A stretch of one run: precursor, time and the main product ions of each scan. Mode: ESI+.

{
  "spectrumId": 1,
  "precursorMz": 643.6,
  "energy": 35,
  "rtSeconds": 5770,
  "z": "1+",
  "ions": {"206.9": 119, "249.3": 98, "286.6": 87, "309.4": 93, "315.7": 123, "335.4": 997, "336.4": 999, "337.3": 281, "341.2": 94, "379.5": 169, "393.2": 87, "399.3": 105, "404.2": 86, "429.1": 90, "459.2": 115, "523.7": 200, "547.9": 92, "577.3": 89, "609.2": 98, "617.3": 104, "626.4": 563, "627.3": 195}
}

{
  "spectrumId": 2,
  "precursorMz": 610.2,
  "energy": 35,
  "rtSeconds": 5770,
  "ions": {"221.1": 75, "248.7": 22, "251.0": 28, "267.0": 188, "281.1": 84, "285.0": 26, "355.0": 999, "371.0": 28, "445.0": 30, "449.2": 23, "489.1": 24, "494.0": 27, "576.9": 50, "591.6": 72, "592.5": 53, "593.3": 25}
}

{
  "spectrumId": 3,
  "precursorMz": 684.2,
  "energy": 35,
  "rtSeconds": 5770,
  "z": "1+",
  "ions": {"251.1": 50, "325.2": 109, "326.7": 118, "341.0": 383, "342.0": 205, "343.0": 333, "355.2": 191, "356.2": 141, "357.0": 129, "360.4": 89, "382.2": 45, "407.0": 51, "429.0": 603, "430.1": 450, "431.0": 999, "525.3": 55, "623.3": 77, "626.3": 222, "627.3": 125, "649.4": 47, "667.4": 425, "668.6": 160}
}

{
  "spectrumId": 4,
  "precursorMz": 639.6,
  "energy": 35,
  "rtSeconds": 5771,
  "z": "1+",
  "ions": {"204.9": 84, "217.1": 60, "242.9": 76, "317.2": 146, "333.4": 99, "335.5": 120, "355.4": 61, "369.3": 284, "371.3": 340, "387.2": 152, "389.1": 999, "390.4": 111, "406.9": 594, "546.0": 101, "555.5": 62, "565.2": 83, "581.4": 57, "595.3": 116, "611.4": 392, "612.7": 61, "621.4": 782, "623.0": 70}
}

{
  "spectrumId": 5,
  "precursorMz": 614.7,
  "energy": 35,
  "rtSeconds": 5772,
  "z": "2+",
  "ions": {"286.4": 165, "297.2": 123, "305.4": 168, "307.4": 979, "308.4": 242, "309.5": 136, "327.4": 148, "333.5": 152, "334.5": 256, "356.5": 460, "358.0": 262, "371.2": 138, "415.3": 262, "507.2": 177, "521.3": 156, "547.2": 322, "565.4": 281, "572.3": 400, "583.2": 229, "596.4": 629, "597.4": 999, "605.4": 182}
}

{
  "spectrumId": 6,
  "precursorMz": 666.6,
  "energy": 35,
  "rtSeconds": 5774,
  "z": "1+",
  "ions": {"287.1": 314, "309.4": 257, "339.2": 149, "415.2": 146, "433.2": 144, "449.2": 142, "503.6": 148, "515.8": 152, "535.3": 309, "546.1": 152, "553.6": 171, "554.3": 238, "597.4": 185, "606.1": 164, "609.6": 160, "617.4": 228, "620.6": 151, "630.4": 120, "638.5": 265, "648.4": 999, "649.3": 185, "666.5": 365}
}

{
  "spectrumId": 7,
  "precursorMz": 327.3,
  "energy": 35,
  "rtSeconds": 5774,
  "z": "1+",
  "ions": {"97.0": 21, "110.9": 29, "129.0": 31, "129.9": 22, "142.9": 23, "144.0": 25, "200.1": 23, "213.2": 25, "214.1": 51, "228.1": 44, "250.2": 64, "282.2": 83, "292.1": 43, "297.1": 39, "309.3": 38, "310.2": 999}
}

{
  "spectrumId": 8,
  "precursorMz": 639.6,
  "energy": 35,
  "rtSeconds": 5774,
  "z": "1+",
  "ions": {"200.9": 64, "204.7": 50, "215.2": 56, "245.1": 84, "305.0": 68, "311.6": 61, "319.4": 55, "335.4": 61, "369.3": 211, "371.3": 305, "373.1": 77, "387.2": 243, "389.2": 701, "390.1": 76, "407.0": 281, "457.5": 64, "521.5": 130, "572.6": 61, "602.9": 79, "611.4": 236, "621.3": 999, "622.1": 133}
}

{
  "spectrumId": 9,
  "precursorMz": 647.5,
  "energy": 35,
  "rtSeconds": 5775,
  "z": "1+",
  "ions": {"187.1": 77, "237.2": 87, "243.1": 121, "261.2": 149, "263.4": 319, "273.1": 118, "311.2": 81, "317.4": 136, "321.3": 96, "365.2": 158, "367.3": 999, "369.3": 113, "397.5": 142, "437.4": 85, "457.5": 87, "515.0": 97, "573.5": 732, "587.8": 90, "591.3": 321, "601.0": 196, "611.7": 264, "629.4": 900}
}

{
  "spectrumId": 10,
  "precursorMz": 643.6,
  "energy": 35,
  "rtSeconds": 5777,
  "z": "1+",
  "ions": {"264.8": 34, "270.9": 24, "308.3": 83, "323.2": 41, "335.4": 999, "336.5": 355, "337.5": 56, "363.6": 25, "383.2": 25, "399.1": 39, "438.8": 28, "449.3": 38, "468.3": 64, "523.1": 24, "544.4": 29, "580.0": 34, "581.5": 43, "583.2": 41, "599.8": 44, "607.7": 49, "610.3": 28, "625.5": 89}
}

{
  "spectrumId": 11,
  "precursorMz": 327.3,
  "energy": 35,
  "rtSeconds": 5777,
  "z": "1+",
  "ions": {"110.9": 27, "123.0": 20, "128.9": 36, "143.0": 36, "156.0": 26, "199.7": 24, "213.0": 34, "214.1": 38, "228.2": 54, "249.2": 39, "250.2": 84, "282.3": 74, "292.3": 38, "309.7": 133, "310.3": 999}
}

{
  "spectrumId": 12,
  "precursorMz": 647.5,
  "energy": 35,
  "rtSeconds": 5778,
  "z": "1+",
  "ions": {"243.2": 66, "251.4": 84, "261.2": 339, "313.3": 70, "317.3": 256, "321.2": 103, "323.3": 107, "367.3": 999, "369.2": 165, "385.3": 70, "395.2": 112, "427.3": 64, "497.6": 58, "501.6": 60, "559.3": 116, "573.6": 439, "589.1": 112, "590.8": 130, "591.5": 194, "603.0": 63, "611.5": 211, "629.5": 785}
}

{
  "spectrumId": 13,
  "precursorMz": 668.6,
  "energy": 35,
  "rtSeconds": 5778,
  "ions": {"288.1": 941, "302.1": 183, "303.3": 215, "385.3": 237, "387.1": 242, "401.3": 298, "429.6": 381, "449.6": 246, "492.3": 202, "573.7": 266, "582.9": 220, "591.2": 301, "605.1": 216, "619.5": 403, "622.7": 211, "623.6": 250, "625.4": 513, "632.4": 391, "633.2": 367, "637.0": 306, "649.1": 322, "650.3": 999}
}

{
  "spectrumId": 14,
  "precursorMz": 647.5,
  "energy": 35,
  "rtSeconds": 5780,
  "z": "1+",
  "ions": {"243.1": 233, "261.3": 480, "299.1": 90, "311.2": 70, "317.3": 445, "321.4": 73, "339.2": 79, "349.2": 61, "361.1": 72, "367.3": 719, "369.1": 80, "398.3": 60, "441.1": 63, "535.4": 94, "537.6": 105, "566.4": 79, "573.5": 464, "591.2": 237, "611.5": 111, "619.6": 59, "629.5": 999, "630.5": 70}
}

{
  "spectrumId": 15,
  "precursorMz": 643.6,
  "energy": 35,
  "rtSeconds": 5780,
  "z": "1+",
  "ions": {"223.0": 29, "307.4": 31, "308.5": 48, "309.4": 83, "335.4": 999, "336.5": 375, "337.6": 41, "341.4": 48, "398.3": 39, "400.9": 53, "496.1": 57, "505.2": 30, "513.2": 28, "518.7": 33, "529.5": 32, "583.2": 31, "584.7": 54, "589.9": 32, "594.6": 40, "607.2": 34, "625.3": 126, "626.2": 71}
}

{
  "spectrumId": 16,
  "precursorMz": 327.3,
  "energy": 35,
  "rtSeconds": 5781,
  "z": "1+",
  "ions": {"111.0": 23, "128.8": 24, "129.9": 27, "155.0": 23, "214.1": 56, "228.1": 54, "249.2": 25, "250.2": 75, "282.3": 57, "292.3": 38, "297.1": 27, "310.2": 999}
}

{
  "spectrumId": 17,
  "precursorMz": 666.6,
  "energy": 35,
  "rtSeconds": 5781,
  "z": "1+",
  "ions": {"287.0": 692, "341.0": 113, "379.3": 110, "391.4": 109, "411.3": 100, "435.3": 120, "439.3": 112, "450.4": 119, "465.2": 121, "477.4": 95, "523.4": 95, "534.8": 125, "535.4": 218, "536.0": 201, "580.3": 97, "607.5": 108, "621.9": 95, "630.7": 97, "632.2": 139, "633.5": 97, "649.5": 999, "650.9": 147}
}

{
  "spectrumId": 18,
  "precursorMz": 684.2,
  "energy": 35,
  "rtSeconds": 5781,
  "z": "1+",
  "ions": {"267.1": 44, "301.4": 25, "325.2": 67, "341.0": 503, "355.1": 175, "358.5": 67, "429.1": 999, "444.7": 32, "623.3": 21, "625.5": 100, "665.3": 36, "666.3": 30, "667.0": 21}
}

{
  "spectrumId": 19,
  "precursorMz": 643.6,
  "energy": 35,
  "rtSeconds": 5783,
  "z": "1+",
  "ions": {"308.5": 89, "335.3": 999, "336.5": 599, "338.2": 32, "356.2": 63, "371.1": 45, "372.0": 68, "373.3": 39, "407.0": 28, "489.2": 27, "490.2": 59, "498.2": 34, "522.5": 29, "527.6": 44, "537.2": 28, "572.9": 42, "594.1": 54, "597.0": 30, "608.5": 42, "612.4": 39, "625.2": 229, "626.6": 51}
}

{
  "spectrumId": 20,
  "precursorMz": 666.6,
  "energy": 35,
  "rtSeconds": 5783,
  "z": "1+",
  "ions": {"287.2": 637, "309.0": 193, "311.4": 176, "341.1": 140, "361.5": 205, "395.3": 115, "415.2": 108, "419.4": 181, "421.1": 119, "423.7": 109, "433.0": 227, "439.4": 121, "475.3": 126, "499.4": 204, "535.1": 509, "596.3": 148, "605.5": 155, "616.9": 108, "621.4": 220, "631.0": 248, "649.4": 999, "650.9": 170}
}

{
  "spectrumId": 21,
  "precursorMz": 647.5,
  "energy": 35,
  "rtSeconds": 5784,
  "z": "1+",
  "ions": {"243.0": 91, "261.2": 209, "276.2": 93, "291.3": 274, "311.1": 96, "317.3": 171, "318.4": 177, "321.3": 188, "326.1": 105, "367.2": 311, "368.3": 663, "397.1": 94, "413.2": 92, "423.4": 102, "472.1": 112, "486.9": 131, "574.2": 170, "574.8": 255, "592.2": 304, "606.2": 133, "613.5": 123, "630.4": 999}
}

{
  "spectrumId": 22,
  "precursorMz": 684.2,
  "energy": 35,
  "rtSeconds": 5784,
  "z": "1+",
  "ions": {"206.8": 21, "223.0": 31, "251.2": 27, "267.1": 77, "280.9": 40, "285.0": 22, "325.0": 60, "341.1": 569, "355.0": 338, "358.6": 76, "373.4": 30, "429.0": 999, "431.2": 24, "489.2": 25, "623.5": 28, "625.5": 106, "642.7": 36, "648.7": 22, "665.6": 58, "666.7": 35}
}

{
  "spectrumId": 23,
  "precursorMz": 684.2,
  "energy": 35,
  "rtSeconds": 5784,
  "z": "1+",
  "ions": {"221.1": 32, "265.1": 41, "267.0": 40, "296.3": 31, "325.0": 106, "341.0": 559, "342.0": 310, "355.1": 244, "356.1": 84, "359.0": 60, "359.8": 69, "429.0": 999, "430.1": 767, "495.3": 46, "625.5": 161, "626.6": 78, "627.5": 43, "643.1": 91, "649.3": 59, "666.3": 111, "667.4": 147, "669.6": 30}
}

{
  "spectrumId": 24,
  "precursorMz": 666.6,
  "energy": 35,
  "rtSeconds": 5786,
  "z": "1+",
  "ions": {"283.3": 257, "285.1": 83, "287.2": 265, "293.3": 160, "312.6": 109, "369.4": 107, "371.2": 177, "381.3": 106, "429.0": 343, "454.8": 118, "460.2": 81, "469.7": 98, "509.4": 138, "512.9": 86, "535.1": 455, "538.5": 95, "551.5": 145, "557.6": 83, "565.3": 103, "581.2": 112, "633.7": 92, "649.4": 999}
}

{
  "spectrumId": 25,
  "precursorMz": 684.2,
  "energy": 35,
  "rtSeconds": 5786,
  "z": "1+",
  "ions": {"266.9": 48, "325.0": 55, "341.0": 438, "355.1": 137, "358.3": 25, "358.9": 43, "373.1": 34, "429.1": 999, "625.4": 92, "642.7": 26, "665.5": 29, "666.7": 42, "667.4": 29}
}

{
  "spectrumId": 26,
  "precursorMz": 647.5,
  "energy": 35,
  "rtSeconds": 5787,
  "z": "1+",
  "ions": {"241.0": 69, "243.0": 91, "261.1": 136, "262.1": 97, "317.3": 90, "318.4": 183, "320.4": 77, "341.3": 179, "367.4": 260, "368.3": 312, "369.3": 70, "453.2": 67, "547.0": 73, "564.4": 86, "573.7": 109, "574.6": 224, "592.3": 253, "598.4": 64, "602.2": 159, "612.8": 209, "630.5": 999, "631.4": 192}
}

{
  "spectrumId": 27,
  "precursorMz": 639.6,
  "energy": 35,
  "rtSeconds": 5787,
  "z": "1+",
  "ions": {"275.9": 116, "323.1": 158, "333.3": 999, "334.6": 156, "335.5": 379, "372.3": 207, "387.2": 127, "388.2": 301, "389.2": 385, "390.4": 412, "406.3": 123, "407.1": 433, "425.7": 171, "467.9": 125, "591.5": 141, "594.3": 209, "604.4": 139, "611.9": 192, "612.6": 137, "622.5": 823, "623.2": 276, "623.9": 149}
}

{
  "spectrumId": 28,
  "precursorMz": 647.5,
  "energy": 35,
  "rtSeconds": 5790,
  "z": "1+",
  "ions": {"243.1": 101, "244.1": 71, "261.3": 155, "262.2": 143, "275.4": 67, "290.2": 53, "291.3": 53, "295.6": 75, "317.4": 77, "367.3": 221, "368.3": 275, "369.4": 62, "464.5": 82, "486.2": 55, "489.4": 63, "574.5": 249, "591.5": 133, "592.4": 182, "602.5": 129, "617.4": 86, "630.5": 999, "631.3": 136}
}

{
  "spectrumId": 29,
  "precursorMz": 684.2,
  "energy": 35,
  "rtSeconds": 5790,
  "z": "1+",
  "ions": {"207.0": 35, "267.9": 74, "324.9": 67, "326.0": 68, "341.0": 588, "342.0": 479, "355.1": 286, "356.1": 166, "358.2": 50, "359.5": 59, "373.4": 45, "391.1": 37, "429.0": 999, "430.0": 880, "446.0": 32, "490.0": 34, "625.7": 266, "626.7": 45, "643.3": 45, "648.7": 59, "666.8": 120, "667.8": 36}
}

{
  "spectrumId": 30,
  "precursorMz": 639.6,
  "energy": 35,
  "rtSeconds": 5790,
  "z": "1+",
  "ions": {"219.0": 127, "283.2": 103, "308.4": 122, "319.3": 185, "333.5": 999, "335.5": 126, "370.5": 198, "388.1": 218, "389.2": 559, "390.3": 590, "407.7": 457, "408.5": 124, "523.4": 142, "563.5": 115, "573.5": 118, "580.3": 139, "591.4": 194, "604.7": 220, "612.9": 185, "617.6": 171, "621.4": 188, "622.4": 632}
}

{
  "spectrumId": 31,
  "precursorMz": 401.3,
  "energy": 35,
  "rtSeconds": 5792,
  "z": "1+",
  "ions": {"122.9": 78, "126.9": 456, "132.9": 201, "145.0": 504, "150.9": 810, "194.9": 56, "223.4": 88, "237.2": 103, "239.1": 343, "257.2": 402, "279.6": 46, "335.0": 531, "341.3": 94, "352.3": 63, "355.1": 70, "365.4": 57, "370.2": 71, "374.3": 48, "382.5": 152, "383.2": 999, "385.1": 124, "386.2": 83}
}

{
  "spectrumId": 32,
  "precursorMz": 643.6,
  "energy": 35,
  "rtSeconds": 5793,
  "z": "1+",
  "ions": {"264.9": 97, "307.3": 40, "309.2": 46, "325.3": 39, "327.3": 53, "335.5": 434, "336.5": 415, "337.4": 173, "351.3": 60, "373.1": 40, "379.2": 45, "389.4": 48, "453.3": 40, "459.2": 999, "468.2": 69, "559.5": 58, "563.5": 83, "586.1": 50, "613.0": 56, "617.6": 46, "626.6": 222, "627.4": 158}
}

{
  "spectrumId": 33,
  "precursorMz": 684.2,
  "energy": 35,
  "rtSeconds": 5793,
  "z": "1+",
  "ions": {"206.9": 66, "221.1": 50, "281.2": 42, "325.1": 64, "326.1": 42, "341.0": 596, "342.0": 347, "355.1": 194, "356.0": 50, "358.2": 53, "358.8": 61, "429.0": 999, "430.1": 829, "508.6": 68, "553.1": 47, "625.6": 136, "626.6": 51, "635.3": 68, "642.7": 89, "649.6": 74, "667.1": 107, "667.9": 42}
}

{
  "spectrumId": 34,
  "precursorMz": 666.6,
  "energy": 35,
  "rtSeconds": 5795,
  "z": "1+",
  "ions": {"255.5": 269, "287.2": 622, "299.2": 225, "338.2": 207, "358.2": 184, "389.4": 185, "404.2": 177, "427.7": 244, "549.4": 307, "552.5": 157, "577.0": 309, "581.6": 255, "592.5": 166, "599.8": 334, "607.2": 197, "610.6": 999, "617.5": 285, "624.6": 226, "625.4": 303, "631.1": 160, "634.9": 333, "648.2": 847}
}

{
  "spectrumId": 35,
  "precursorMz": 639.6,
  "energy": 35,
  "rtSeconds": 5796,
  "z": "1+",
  "ions": {"189.1": 45, "197.0": 40, "221.1": 106, "249.3": 49, "253.2": 43, "304.9": 56, "311.4": 57, "331.4": 41, "369.3": 124, "371.2": 292, "387.3": 336, "389.2": 999, "405.1": 69, "406.5": 273, "407.2": 176, "554.9": 42, "563.2": 87, "581.2": 57, "590.6": 70, "593.3": 49, "611.6": 212, "621.4": 843}
}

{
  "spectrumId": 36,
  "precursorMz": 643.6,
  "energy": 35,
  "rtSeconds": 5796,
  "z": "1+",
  "ions": {"221.0": 149, "267.0": 33, "308.7": 37, "309.4": 87, "335.5": 284, "336.4": 453, "337.4": 84, "350.7": 34, "355.2": 42, "371.3": 74, "374.6": 31, "388.5": 51, "415.5": 39, "440.9": 55, "459.3": 999, "469.0": 38, "522.4": 49, "602.8": 37, "613.1": 90, "626.6": 109, "627.4": 145, "640.2": 32}
}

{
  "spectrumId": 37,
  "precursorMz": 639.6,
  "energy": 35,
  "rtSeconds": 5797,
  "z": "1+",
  "ions": {"283.2": 52, "333.4": 999, "335.4": 293, "371.3": 66, "388.2": 100, "389.2": 232, "390.3": 399, "405.7": 68, "407.3": 297, "408.3": 342, "420.4": 55, "538.7": 52, "554.7": 122, "573.6": 59, "591.4": 86, "594.2": 144, "599.2": 57, "599.9": 80, "604.6": 64, "612.4": 204, "621.9": 428, "622.6": 359}
}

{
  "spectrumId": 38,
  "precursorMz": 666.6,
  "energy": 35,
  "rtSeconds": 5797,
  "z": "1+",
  "ions": {"263.3": 306, "287.1": 999, "303.1": 467, "318.1": 372, "327.4": 227, "408.4": 346, "466.3": 226, "488.7": 276, "552.4": 204, "554.4": 410, "563.6": 276, "567.0": 486, "577.3": 274, "598.9": 268, "603.1": 679, "609.9": 984, "610.7": 287, "620.9": 445, "622.6": 274, "647.8": 224, "648.5": 651, "649.7": 398}
}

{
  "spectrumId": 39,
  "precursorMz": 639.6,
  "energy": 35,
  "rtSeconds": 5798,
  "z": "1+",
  "ions": {"191.1": 55, "205.0": 55, "233.1": 109, "260.9": 88, "270.4": 70, "275.2": 63, "279.2": 58, "311.5": 53, "341.2": 77, "342.2": 66, "345.2": 63, "369.3": 108, "371.2": 157, "373.8": 62, "387.2": 74, "389.3": 999, "406.9": 532, "430.2": 59, "449.3": 54, "509.5": 99, "611.5": 144, "621.5": 913}
}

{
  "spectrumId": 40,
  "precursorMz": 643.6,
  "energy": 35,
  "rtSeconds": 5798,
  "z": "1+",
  "ions": {"220.8": 40, "239.2": 38, "264.8": 54, "297.3": 87, "308.9": 109, "309.5": 63, "335.3": 419, "336.4": 453, "337.4": 129, "345.1": 80, "349.0": 34, "371.1": 45, "441.2": 33, "459.2": 999, "482.7": 36, "504.8": 39, "513.2": 39, "518.1": 35, "580.8": 38, "609.4": 36, "626.1": 150, "627.2": 188}
}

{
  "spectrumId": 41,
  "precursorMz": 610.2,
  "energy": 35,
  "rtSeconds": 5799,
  "ions": {"221.0": 42, "249.2": 23, "251.0": 21, "267.0": 224, "281.1": 111, "285.0": 38, "339.2": 21, "355.0": 999, "371.0": 46, "415.2": 31, "563.5": 35, "591.4": 74, "592.3": 70, "594.1": 20}
}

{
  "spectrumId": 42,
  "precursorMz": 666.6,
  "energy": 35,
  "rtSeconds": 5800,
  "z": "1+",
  "ions": {"206.8": 92, "329.7": 105, "383.0": 223, "399.4": 93, "415.8": 115, "424.1": 265, "475.0": 118, "512.2": 97, "537.4": 192, "589.0": 105, "599.3": 222, "606.5": 123, "608.9": 186, "610.5": 305, "614.6": 126, "617.4": 190, "628.1": 130, "630.7": 258, "636.6": 219, "648.5": 999, "649.7": 172, "666.6": 202}
}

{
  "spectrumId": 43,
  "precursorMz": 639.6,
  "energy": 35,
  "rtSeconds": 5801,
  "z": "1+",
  "ions": {"189.0": 134, "203.4": 56, "214.9": 65, "219.0": 61, "247.1": 63, "333.4": 123, "351.3": 99, "359.1": 75, "369.3": 294, "371.2": 250, "387.2": 678, "389.3": 999, "406.9": 634, "505.6": 78, "552.1": 60, "562.3": 63, "567.4": 89, "579.4": 148, "611.5": 318, "620.8": 140, "621.4": 900, "622.4": 56}
}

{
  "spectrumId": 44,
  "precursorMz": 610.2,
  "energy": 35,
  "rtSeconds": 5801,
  "ions": {"221.1": 29, "266.9": 282, "281.1": 77, "284.6": 28, "355.1": 999, "371.0": 74, "461.5": 35, "549.7": 22, "561.4": 26, "574.3": 24, "591.4": 76, "592.4": 60, "593.2": 36}
}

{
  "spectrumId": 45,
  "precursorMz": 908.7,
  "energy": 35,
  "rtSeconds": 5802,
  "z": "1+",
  "ions": {"256.9": 54, "279.1": 54, "281.1": 22, "324.3": 37, "397.2": 27, "417.1": 177, "517.1": 33, "572.8": 46, "617.1": 52, "661.9": 50, "723.2": 107, "751.7": 38, "775.7": 59, "781.5": 37, "803.6": 29, "832.4": 25, "841.3": 29, "844.4": 23, "847.1": 23, "872.3": 36, "890.1": 110, "891.3": 999}
}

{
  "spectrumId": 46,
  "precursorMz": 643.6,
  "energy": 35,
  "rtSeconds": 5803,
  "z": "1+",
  "ions": {"237.0": 23, "251.3": 25, "263.1": 32, "265.2": 23, "279.2": 21, "308.3": 101, "333.3": 33, "335.4": 999, "336.4": 242, "337.3": 95, "389.7": 24, "445.4": 32, "456.3": 20, "466.6": 27, "496.3": 24, "540.2": 34, "595.3": 29, "625.3": 118, "626.1": 23}
}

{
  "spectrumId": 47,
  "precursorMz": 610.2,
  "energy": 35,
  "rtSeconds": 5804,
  "ions": {"220.9": 39, "267.0": 165, "281.1": 87, "284.7": 43, "341.3": 25, "355.0": 999, "370.9": 78, "577.0": 38, "591.4": 72, "592.5": 83}
}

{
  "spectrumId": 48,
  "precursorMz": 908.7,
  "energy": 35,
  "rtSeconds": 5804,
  "ions": {"293.1": 89, "309.7": 47, "420.3": 54, "477.4": 50, "525.6": 124, "529.3": 64, "654.6": 78, "661.4": 45, "679.2": 42, "682.8": 41, "708.6": 44, "720.7": 88, "756.4": 75, "758.8": 74, "803.5": 57, "847.6": 47, "848.8": 47, "864.8": 56, "872.5": 74, "890.6": 352, "891.4": 999, "893.1": 40}
}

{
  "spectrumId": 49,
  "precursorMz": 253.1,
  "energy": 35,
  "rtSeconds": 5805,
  "ions": {"112.6": 178, "123.2": 247, "128.9": 334, "151.0": 999, "154.8": 81, "166.8": 78, "169.2": 174, "175.1": 133, "185.2": 108, "194.4": 80, "195.2": 147, "197.1": 183, "207.1": 252, "209.2": 136, "211.1": 235, "217.1": 236, "225.1": 474, "232.0": 112, "234.6": 202, "235.2": 858, "238.2": 165, "253.2": 609}
}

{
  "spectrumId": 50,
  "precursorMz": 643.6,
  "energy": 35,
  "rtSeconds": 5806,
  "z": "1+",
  "ions": {"308.4": 44, "323.2": 21, "335.4": 999, "336.5": 194, "337.4": 40, "389.2": 27, "406.9": 28, "476.1": 24, "585.8": 23, "594.1": 42, "616.3": 23, "625.5": 65}
}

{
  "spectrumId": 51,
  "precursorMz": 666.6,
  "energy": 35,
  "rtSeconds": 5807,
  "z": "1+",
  "ions": {"283.4": 61, "287.1": 297, "337.2": 62, "341.1": 131, "347.6": 55, "365.1": 61, "389.3": 121, "417.2": 122, "428.9": 54, "459.6": 85, "477.6": 65, "497.7": 77, "519.3": 71, "535.0": 333, "567.4": 79, "582.0": 64, "607.2": 80, "618.1": 72, "631.1": 162, "639.4": 107, "648.6": 56, "649.5": 999}
}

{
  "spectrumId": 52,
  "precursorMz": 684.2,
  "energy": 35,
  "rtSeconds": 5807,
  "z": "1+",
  "ions": {"223.0": 25, "267.0": 24, "281.1": 47, "325.0": 47, "341.1": 485, "355.1": 215, "358.6": 49, "429.0": 999, "625.6": 56, "665.6": 51, "666.4": 28}
}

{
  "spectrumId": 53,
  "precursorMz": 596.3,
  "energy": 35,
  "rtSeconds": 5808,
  "ions": {"168.0": 51, "247.1": 23, "261.3": 101, "281.5": 41, "301.1": 67, "305.2": 38, "313.1": 26, "317.5": 49, "320.3": 24, "353.3": 129, "356.4": 103, "367.3": 36, "400.6": 30, "402.3": 25, "422.2": 37, "452.3": 23, "507.2": 40, "561.3": 999, "565.4": 63, "577.3": 235, "578.2": 296, "579.3": 408}
}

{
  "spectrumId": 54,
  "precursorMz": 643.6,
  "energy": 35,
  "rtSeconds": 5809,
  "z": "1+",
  "ions": {"308.4": 70, "321.3": 24, "335.4": 999, "336.4": 230, "337.4": 21, "355.1": 25, "574.7": 26, "594.3": 25, "602.0": 21, "611.6": 27, "625.0": 64}
}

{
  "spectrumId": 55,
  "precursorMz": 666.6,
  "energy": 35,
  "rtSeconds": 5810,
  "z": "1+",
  "ions": {"283.2": 112, "287.1": 999, "292.2": 123, "324.3": 217, "351.3": 163, "361.6": 208, "407.3": 110, "429.3": 233, "431.1": 178, "439.5": 204, "473.4": 158, "477.3": 127, "525.4": 116, "535.1": 550, "577.3": 210, "600.3": 215, "610.1": 120, "618.2": 133, "621.1": 399, "621.7": 154, "640.4": 134, "649.3": 938}
}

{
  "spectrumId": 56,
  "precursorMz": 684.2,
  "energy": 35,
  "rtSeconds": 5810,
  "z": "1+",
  "ions": {"220.9": 27, "267.1": 57, "325.0": 61, "341.0": 565, "355.0": 182, "358.7": 48, "429.0": 999, "620.4": 22, "625.4": 65, "638.3": 21, "643.0": 48, "665.6": 24, "666.7": 41}
}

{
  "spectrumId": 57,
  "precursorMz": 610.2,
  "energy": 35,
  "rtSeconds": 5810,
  "ions": {"221.0": 52, "267.0": 193, "281.0": 121, "355.1": 999, "370.9": 49, "415.1": 41, "535.1": 27, "577.0": 62, "591.7": 66, "592.7": 44}
}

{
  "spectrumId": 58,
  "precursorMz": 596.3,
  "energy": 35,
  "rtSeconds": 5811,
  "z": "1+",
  "ions": {"243.1": 141, "257.1": 38, "261.0": 121, "286.4": 54, "301.2": 41, "309.1": 43, "331.7": 66, "335.5": 137, "353.4": 115, "360.6": 57, "377.1": 35, "522.2": 43, "538.2": 51, "539.7": 39, "547.7": 58, "549.7": 37, "551.5": 38, "561.2": 999, "576.1": 50, "577.6": 358, "578.5": 133, "579.2": 774}
}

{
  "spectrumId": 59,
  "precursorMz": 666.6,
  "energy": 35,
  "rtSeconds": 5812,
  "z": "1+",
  "ions": {"287.0": 564, "288.1": 134, "292.9": 144, "307.5": 88, "336.6": 104, "347.4": 145, "389.2": 151, "415.5": 106, "429.0": 319, "439.4": 96, "481.6": 95, "491.1": 103, "508.6": 102, "535.1": 592, "546.8": 230, "580.8": 107, "621.4": 132, "631.2": 185, "631.9": 156, "640.7": 177, "648.2": 93, "649.5": 999}
}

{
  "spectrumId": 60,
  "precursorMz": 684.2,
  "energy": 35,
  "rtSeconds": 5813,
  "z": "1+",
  "ions": {"206.9": 27, "267.1": 40, "325.1": 82, "341.1": 483, "355.1": 235, "358.6": 55, "429.0": 999, "625.4": 77, "666.5": 54, "667.3": 27}
}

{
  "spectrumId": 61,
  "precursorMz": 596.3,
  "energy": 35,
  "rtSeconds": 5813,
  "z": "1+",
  "ions": {"261.2": 102, "270.7": 55, "301.3": 78, "314.2": 31, "327.7": 30, "335.3": 86, "345.2": 77, "351.2": 39, "353.3": 61, "371.2": 43, "445.3": 31, "500.7": 37, "507.3": 41, "538.3": 86, "553.9": 32, "560.4": 73, "561.4": 999, "569.2": 40, "570.7": 36, "577.8": 410, "578.6": 210, "579.3": 205}
}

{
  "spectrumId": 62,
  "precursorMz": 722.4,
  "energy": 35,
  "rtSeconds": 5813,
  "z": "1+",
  "ions": {"229.4": 61, "305.1": 156, "325.2": 58, "327.2": 109, "333.2": 87, "335.4": 67, "345.4": 222, "391.2": 119, "441.1": 999, "453.3": 92, "507.5": 74, "533.5": 66, "545.4": 92, "617.8": 89, "648.5": 93, "657.7": 76, "663.6": 130, "669.7": 94, "689.5": 107, "702.8": 280, "703.7": 416, "704.7": 181}
}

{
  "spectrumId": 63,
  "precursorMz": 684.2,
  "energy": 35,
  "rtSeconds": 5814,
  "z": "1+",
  "ions": {"221.2": 42, "251.1": 56, "268.0": 45, "281.0": 53, "315.1": 34, "325.1": 102, "326.2": 36, "341.1": 454, "342.0": 368, "355.1": 196, "356.1": 153, "358.5": 49, "359.2": 53, "429.0": 974, "430.1": 999, "445.8": 37, "617.5": 51, "625.5": 210, "626.6": 52, "642.8": 95, "666.2": 57, "667.5": 69}
}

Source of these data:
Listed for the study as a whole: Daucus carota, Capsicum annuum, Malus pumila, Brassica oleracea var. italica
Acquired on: LTQ-FT (Thermo Fisher Scientific)
Run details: organism: Capsicum annuum; tissue: fruit; isolate: KDRI2022_SE62_KP009
Dataset: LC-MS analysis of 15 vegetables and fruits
